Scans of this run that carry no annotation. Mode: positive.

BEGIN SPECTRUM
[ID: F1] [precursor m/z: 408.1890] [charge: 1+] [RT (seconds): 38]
ProductMz	Relative
167.0702	100
211.0995	17
168.0737	14
229.1069	8
193.0888	5
181.0885	5
85.0295	3
137.0612	3
391.1619	2
END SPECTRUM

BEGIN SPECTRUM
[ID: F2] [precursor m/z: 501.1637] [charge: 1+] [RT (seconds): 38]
ProductMz	Relative
501.1574	100
317.0846	22
137.0615	17
206.0567	3
159.1451	2
184.0749	2
305.7186	2
241.0405	2
280.2533	2
154.1082	2
120.0706	2
END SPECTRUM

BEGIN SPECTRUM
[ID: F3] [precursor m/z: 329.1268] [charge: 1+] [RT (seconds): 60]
ProductMz	Relative
217.0744	100
205.0382	73
187.0276	67
199.0639	66
329.1266	55
311.1216	51
313.1314	29
125.0964	22
235.0888	11
205.0848	10
143.1082	9
215.0393	9
107.0864	8
169.0179	6
END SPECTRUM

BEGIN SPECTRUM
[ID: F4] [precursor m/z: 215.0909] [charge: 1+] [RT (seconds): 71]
ProductMz	Relative
215.0891	100
95.0496	82
99.0445	72
151.0753	70
181.0858	68
109.0651	66
113.0600	55
84.9602	54
155.0703	45
81.0704	44
169.0857	42
179.0703	40
197.0810	39
97.0652	37
END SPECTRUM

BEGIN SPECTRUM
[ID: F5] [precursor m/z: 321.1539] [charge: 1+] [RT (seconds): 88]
ProductMz	Relative
303.1409	100
321.1552	55
280.1751	19
304.1446	15
87.0455	10
86.0615	7
303.1087	6
89.0612	5
303.0931	4
133.0877	3
222.9521	3
99.0457	2
305.1510	2
185.0454	2
END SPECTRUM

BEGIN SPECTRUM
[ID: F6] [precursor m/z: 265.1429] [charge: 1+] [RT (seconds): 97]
ProductMz	Relative
175.0753	100
135.0804	84
247.1325	74
203.1065	71
187.1117	66
119.0857	57
161.0960	55
201.1274	54
175.1115	53
159.1167	51
165.0909	49
159.0805	49
95.0495	44
121.0648	43
END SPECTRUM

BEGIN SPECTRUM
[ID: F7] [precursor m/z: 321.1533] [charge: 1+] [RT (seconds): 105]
ProductMz	Relative
303.1411	100
321.1529	62
304.1446	18
139.0390	12
185.0809	4
87.0454	4
280.1754	4
303.1080	4
99.0446	4
305.1436	3
303.0922	3
95.0506	3
125.0611	3
86.0613	2
END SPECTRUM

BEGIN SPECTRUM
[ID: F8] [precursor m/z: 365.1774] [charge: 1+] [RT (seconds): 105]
ProductMz	Relative
347.1673	100
365.1780	89
348.1709	20
324.2014	19
266.1841	7
185.0805	6
86.0586	6
87.0426	6
89.0582	5
139.0366	4
349.1704	3
133.0838	3
99.0424	3
END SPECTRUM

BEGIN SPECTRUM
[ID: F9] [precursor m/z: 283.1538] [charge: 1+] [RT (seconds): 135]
ProductMz	Relative
283.1521	100
265.1427	36
99.0445	30
247.1325	23
103.0757	17
123.0805	17
189.0909	16
109.0651	16
125.0598	15
95.0496	15
205.1223	14
97.0652	13
139.0753	12
125.0962	11
END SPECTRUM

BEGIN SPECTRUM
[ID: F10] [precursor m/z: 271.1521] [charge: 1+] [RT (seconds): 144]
ProductMz	Relative
271.1514	100
193.1222	9
165.0907	8
97.0651	8
235.1325	7
135.0805	7
99.0444	7
195.1006	7
253.1432	6
217.1219	6
211.0752	5
159.0802	5
149.0960	5
107.0858	5
END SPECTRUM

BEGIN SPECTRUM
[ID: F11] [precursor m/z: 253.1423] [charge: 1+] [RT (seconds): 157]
ProductMz	Relative
253.1409	100
109.0650	27
175.1116	23
135.0804	21
217.1221	19
107.0858	19
95.0496	19
235.1363	18
209.1167	17
127.0754	16
123.0805	16
95.0860	15
207.0992	15
99.0444	14
END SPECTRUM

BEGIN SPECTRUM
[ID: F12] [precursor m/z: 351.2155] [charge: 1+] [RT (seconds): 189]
ProductMz	Relative
351.2200	100
99.0444	15
109.0651	14
125.0962	11
123.0806	10
107.0858	10
93.0704	9
153.0908	9
95.0860	9
133.1011	8
333.2102	8
293.1717	7
119.0858	7
135.0804	7
END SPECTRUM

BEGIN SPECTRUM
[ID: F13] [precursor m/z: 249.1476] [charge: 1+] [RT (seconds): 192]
ProductMz	Relative
249.1502	100
99.0445	30
85.0653	28
93.0703	27
109.0651	24
133.1011	23
105.0702	23
145.1011	23
123.0805	23
107.0858	22
175.1118	21
233.1535	20
81.0704	20
95.0859	19
END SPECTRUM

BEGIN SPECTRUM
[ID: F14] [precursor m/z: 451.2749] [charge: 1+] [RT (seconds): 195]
ProductMz	Relative
451.2719	100
405.2163	10
137.0597	8
435.2763	8
125.0961	7
109.0650	7
433.2637	6
99.0445	6
123.0807	6
81.0705	5
245.1373	5
111.0807	5
89.0603	5
107.0859	5
END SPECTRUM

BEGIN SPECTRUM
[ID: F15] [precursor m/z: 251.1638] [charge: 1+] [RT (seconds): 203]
ProductMz	Relative
107.0494	100
85.0653	91
93.0703	73
107.0858	69
123.0806	67
251.1673	65
133.1011	64
175.1118	62
109.0650	62
99.0444	60
105.0702	51
81.0705	50
147.1166	50
233.1530	47
END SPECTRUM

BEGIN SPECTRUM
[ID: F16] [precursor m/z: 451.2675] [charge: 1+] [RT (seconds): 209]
ProductMz	Relative
451.2692	100
125.0962	8
89.0602	8
99.0444	7
393.2251	6
109.0650	6
433.2615	6
137.0598	6
107.0858	5
133.0860	5
95.0859	5
335.1852	5
93.0703	5
123.0805	5
END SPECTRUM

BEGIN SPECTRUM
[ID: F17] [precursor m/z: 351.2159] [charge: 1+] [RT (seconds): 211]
ProductMz	Relative
351.2142	100
293.1739	11
99.0444	11
333.2107	10
183.1016	10
123.0805	9
107.0858	9
125.0961	8
95.0860	8
209.1169	8
109.0651	8
167.1064	8
121.1013	7
149.0959	7
END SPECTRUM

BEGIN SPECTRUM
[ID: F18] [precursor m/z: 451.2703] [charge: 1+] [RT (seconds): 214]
ProductMz	Relative
451.2680	100
335.1825	7
433.2589	7
125.0962	7
393.2249	6
137.0596	5
251.1252	5
107.0858	5
109.0652	5
99.0445	4
93.0703	4
123.0807	4
89.0602	4
95.0859	4
END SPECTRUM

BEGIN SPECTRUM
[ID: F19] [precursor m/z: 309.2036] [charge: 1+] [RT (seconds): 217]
ProductMz	Relative
99.0445	100
291.1998	72
123.0806	67
137.0596	62
107.0859	59
121.1013	56
107.0495	54
125.0962	52
162.0675	52
109.0651	52
93.0703	49
127.0754	47
127.1118	46
209.1532	46
END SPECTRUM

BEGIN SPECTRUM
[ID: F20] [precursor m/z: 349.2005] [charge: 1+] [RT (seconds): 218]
ProductMz	Relative
349.1985	100
101.0601	84
99.0445	13
333.2053	12
107.0859	11
183.1017	11
125.0962	10
109.0651	10
209.1170	10
149.0961	10
293.1743	9
123.0806	9
93.0703	9
95.0859	9
END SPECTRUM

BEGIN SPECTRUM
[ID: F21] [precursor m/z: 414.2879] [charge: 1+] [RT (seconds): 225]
ProductMz	Relative
99.0444	100
125.0962	100
351.2166	99
123.0805	88
107.0859	80
95.0860	75
209.1168	67
153.0910	59
81.0705	56
414.2919	55
201.0908	50
93.0702	50
109.0649	49
109.1014	48
END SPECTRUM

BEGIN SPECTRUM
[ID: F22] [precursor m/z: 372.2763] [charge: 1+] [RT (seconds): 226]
ProductMz	Relative
99.0444	100
95.0859	100
81.0704	86
107.0858	85
93.0703	83
125.0962	77
109.1015	63
109.0650	61
309.2050	60
127.1117	54
167.1067	53
123.0807	51
111.0806	50
291.1997	47
END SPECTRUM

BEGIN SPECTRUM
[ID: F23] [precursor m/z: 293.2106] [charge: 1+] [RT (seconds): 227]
ProductMz	Relative
99.0444	100
107.0858	89
95.0859	81
251.1062	77
123.0805	68
93.0703	66
209.1168	66
81.0704	65
121.1013	62
99.0808	62
127.1118	62
149.0980	60
151.1115	58
109.0663	58
END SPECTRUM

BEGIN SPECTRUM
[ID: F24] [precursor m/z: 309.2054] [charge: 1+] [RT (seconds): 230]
ProductMz	Relative
291.1944	100
107.0858	96
99.0444	88
123.0806	86
125.0961	86
309.2090	82
95.0860	72
99.0808	71
109.1014	70
151.1116	68
127.1118	67
109.0650	65
149.0961	63
167.0701	62
END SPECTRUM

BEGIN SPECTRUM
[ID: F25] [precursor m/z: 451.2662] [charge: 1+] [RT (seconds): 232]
ProductMz	Relative
451.2684	100
433.2565	9
125.0962	8
99.0444	7
137.0598	7
309.1672	7
109.0651	7
419.2406	7
107.0859	7
95.0860	6
177.0888	6
95.0496	5
93.0704	5
207.0995	5
END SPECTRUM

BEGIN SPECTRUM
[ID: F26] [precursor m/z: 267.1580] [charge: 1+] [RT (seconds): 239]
ProductMz	Relative
267.1568	100
99.0444	47
249.1521	41
95.0859	39
209.1174	39
107.0858	34
231.1374	33
121.1013	32
85.0653	31
81.0704	31
93.0703	30
123.0804	30
109.0651	29
99.0809	28
END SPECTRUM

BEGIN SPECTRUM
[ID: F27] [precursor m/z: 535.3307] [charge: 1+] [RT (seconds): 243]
ProductMz	Relative
535.3281	100
125.0962	12
137.0596	9
95.0859	7
107.0857	7
109.0651	7
401.2166	6
335.1822	6
93.0703	6
109.1015	5
119.0857	5
111.0808	5
81.0703	5
227.1271	5
END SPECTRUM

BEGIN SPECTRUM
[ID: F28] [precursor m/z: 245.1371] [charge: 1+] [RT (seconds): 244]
ProductMz	Relative
125.0962	100
189.1120	81
97.1016	77
124.0870	54
107.0858	25
83.0860	25
227.1306	18
171.1036	14
135.0804	14
203.0859	12
115.0756	12
81.0704	11
109.1014	11
126.0994	10
END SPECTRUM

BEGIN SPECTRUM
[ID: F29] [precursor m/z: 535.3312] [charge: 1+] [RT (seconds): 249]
ProductMz	Relative
535.3276	100
125.0962	13
107.0858	10
137.0597	9
95.0859	9
227.1270	8
477.2802	8
93.0703	8
135.0804	8
99.0444	8
123.0804	8
109.0651	8
81.0705	7
95.0495	7
END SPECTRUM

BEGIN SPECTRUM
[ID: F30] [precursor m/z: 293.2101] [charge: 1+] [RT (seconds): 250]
ProductMz	Relative
151.1117	100
107.0858	79
93.0703	72
127.1118	65
95.0496	64
95.0860	63
81.0704	61
109.1027	55
99.0809	51
107.0494	50
123.0805	48
275.2049	48
149.0981	46
133.1012	46
END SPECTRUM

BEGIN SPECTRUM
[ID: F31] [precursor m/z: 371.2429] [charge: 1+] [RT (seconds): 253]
ProductMz	Relative
371.2405	100
109.1014	31
125.0962	18
97.1016	14
81.0705	12
107.0858	11
173.1174	11
229.1470	10
79.0548	9
95.0860	9
199.1327	8
329.1927	8
83.0860	7
93.0704	7
END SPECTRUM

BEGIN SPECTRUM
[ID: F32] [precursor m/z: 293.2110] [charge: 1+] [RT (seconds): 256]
ProductMz	Relative
275.2050	100
151.1116	92
211.0752	91
107.0858	79
81.0704	76
95.0860	75
149.0961	74
99.0808	72
93.0703	62
109.1015	62
119.0871	60
133.1012	58
147.1167	56
123.0805	56
END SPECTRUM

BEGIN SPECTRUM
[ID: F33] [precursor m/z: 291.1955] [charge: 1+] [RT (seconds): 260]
ProductMz	Relative
275.2048	100
99.0444	96
107.0859	92
95.0870	88
123.0806	84
81.0704	82
93.0713	80
119.0858	78
149.0961	76
109.0651	76
121.1013	76
135.0805	71
151.1116	70
109.1015	63
END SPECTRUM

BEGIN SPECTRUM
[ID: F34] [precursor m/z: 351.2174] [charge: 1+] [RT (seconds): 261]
ProductMz	Relative
287.2000	100
167.1065	97
107.0858	90
351.2196	88
333.2059	82
93.0703	69
173.1324	60
95.0860	55
81.0705	46
121.1013	44
133.1012	41
243.2106	41
99.0444	39
119.0857	38
END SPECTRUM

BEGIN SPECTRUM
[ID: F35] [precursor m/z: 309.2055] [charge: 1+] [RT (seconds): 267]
ProductMz	Relative
291.1948	100
95.0859	99
107.0858	89
99.0445	89
81.0704	79
93.0702	78
309.2084	72
125.0962	71
123.0805	70
109.0649	69
135.0804	68
121.1014	65
109.1015	64
99.0808	60
END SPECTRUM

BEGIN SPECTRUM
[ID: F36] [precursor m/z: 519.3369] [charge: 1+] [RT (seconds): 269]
ProductMz	Relative
519.3325	100
125.0963	14
107.0859	12
95.0859	11
99.0445	10
109.1015	9
81.0704	9
93.0703	9
121.1014	8
109.0649	8
227.1269	7
123.0805	7
119.0859	7
149.0963	7
END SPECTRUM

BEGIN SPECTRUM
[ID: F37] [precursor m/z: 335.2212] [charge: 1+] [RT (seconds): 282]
ProductMz	Relative
335.2190	100
271.2054	84
173.1322	77
125.0961	61
109.1014	59
107.0858	59
133.1012	55
201.1636	55
95.0859	51
289.2159	47
245.0692	45
317.2108	43
175.1481	42
121.1013	42
END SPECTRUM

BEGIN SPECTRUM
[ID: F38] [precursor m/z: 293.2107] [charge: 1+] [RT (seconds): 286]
ProductMz	Relative
151.1118	100
277.2204	98
95.0860	98
81.0705	89
93.0703	84
99.0809	82
109.1016	81
107.0859	81
133.1012	71
137.0960	64
99.0445	64
121.1014	63
119.0857	60
95.0496	56
END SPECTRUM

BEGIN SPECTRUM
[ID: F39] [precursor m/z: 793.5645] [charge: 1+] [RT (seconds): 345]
ProductMz	Relative
793.5635	100
89.0602	1
END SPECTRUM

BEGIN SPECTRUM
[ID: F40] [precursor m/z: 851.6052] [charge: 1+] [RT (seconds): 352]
ProductMz	Relative
851.6055	100
89.0603	1
END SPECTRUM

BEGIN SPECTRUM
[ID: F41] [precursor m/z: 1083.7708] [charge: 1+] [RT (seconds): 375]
ProductMz	Relative
1083.7727	100
173.1535	2
115.1118	2
174.1570	1
117.0924	1
116.1163	1
END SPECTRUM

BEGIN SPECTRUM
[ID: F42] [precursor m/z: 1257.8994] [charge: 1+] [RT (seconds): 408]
ProductMz	Relative
1257.9003	100
117.0915	2
173.1549	2
115.1122	2
651.2473	2
174.1580	2
633.0618	1
135.1052	1
143.8481	1
137.0926	1
570.5948	1
133.9373	1
END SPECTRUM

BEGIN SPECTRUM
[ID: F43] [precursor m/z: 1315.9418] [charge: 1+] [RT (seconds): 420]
ProductMz	Relative
1315.9396	100
173.1547	2
174.1569	2
999.7934	2
782.4081	2
997.2291	1
651.7906	1
117.0914	1
END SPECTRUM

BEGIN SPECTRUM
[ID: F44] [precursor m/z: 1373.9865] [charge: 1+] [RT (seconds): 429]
ProductMz	Relative
1373.9849	100
414.7024	2
174.1264	2
378.9935	2
284.3055	2
END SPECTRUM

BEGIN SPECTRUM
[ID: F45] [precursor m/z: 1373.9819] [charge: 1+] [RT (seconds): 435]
ProductMz	Relative
1373.9836	100
933.9267	2
409.7179	2
518.5937	2
165.8277	1
77.9246	1
89.0641	1
END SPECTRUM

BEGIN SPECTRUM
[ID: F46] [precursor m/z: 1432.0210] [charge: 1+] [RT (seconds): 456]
ProductMz	Relative
1432.0288	100
478.9349	3
414.9195	3
129.9878	3
END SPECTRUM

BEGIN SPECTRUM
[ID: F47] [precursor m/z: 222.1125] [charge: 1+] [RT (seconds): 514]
ProductMz	Relative
155.9746	100
200.9754	95
222.1159	73
177.9564	64
156.9825	35
119.0507	27
178.1252	22
113.9641	21
137.9658	17
159.9709	16
141.9606	15
174.9956	15
163.0411	12
149.0252	7
END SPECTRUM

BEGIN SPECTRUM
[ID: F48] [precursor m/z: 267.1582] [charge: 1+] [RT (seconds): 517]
ProductMz	Relative
244.8860	100
216.8945	66
267.1569	58
234.9016	31
243.8918	10
245.8887	8
197.0134	8
136.0627	7
99.0454	7
84.9609	7
81.0709	6
226.8777	6
249.1522	6
235.9037	5
END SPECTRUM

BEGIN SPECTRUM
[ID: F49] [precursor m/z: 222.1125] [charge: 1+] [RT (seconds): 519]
ProductMz	Relative
155.9746	100
200.9723	96
222.1159	71
177.9564	68
156.9827	38
119.0494	34
178.1255	30
159.9714	30
113.9641	26
174.9954	25
163.0407	23
141.9605	22
137.9655	18
132.9602	9
END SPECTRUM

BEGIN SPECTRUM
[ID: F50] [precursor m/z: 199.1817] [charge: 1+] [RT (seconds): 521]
ProductMz	Relative
128.9508	100
146.9613	75
194.9433	39
158.9635	37
135.9454	34
140.0468	30
199.1811	29
100.0772	26
155.9767	26
177.9562	24
153.9559	22
88.9689	19
95.0505	14
176.9830	14
END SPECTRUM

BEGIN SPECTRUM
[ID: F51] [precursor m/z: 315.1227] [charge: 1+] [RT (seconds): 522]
ProductMz	Relative
149.0620	100
105.0352	20
150.0654	12
END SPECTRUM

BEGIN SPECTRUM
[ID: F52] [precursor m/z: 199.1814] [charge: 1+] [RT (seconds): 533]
ProductMz	Relative
128.9509	100
146.9613	76
158.9635	41
140.0468	36
194.9434	33
135.9454	32
153.9560	30
100.0761	28
199.1805	28
177.9563	23
155.9769	23
176.9847	20
95.0506	18
88.9697	17
END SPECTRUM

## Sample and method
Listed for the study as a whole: Homo sapiens, environmental samples
Mass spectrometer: Orbitrap (Q-Exactive)
Study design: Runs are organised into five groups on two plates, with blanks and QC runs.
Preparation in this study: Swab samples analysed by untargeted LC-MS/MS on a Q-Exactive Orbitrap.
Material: swab
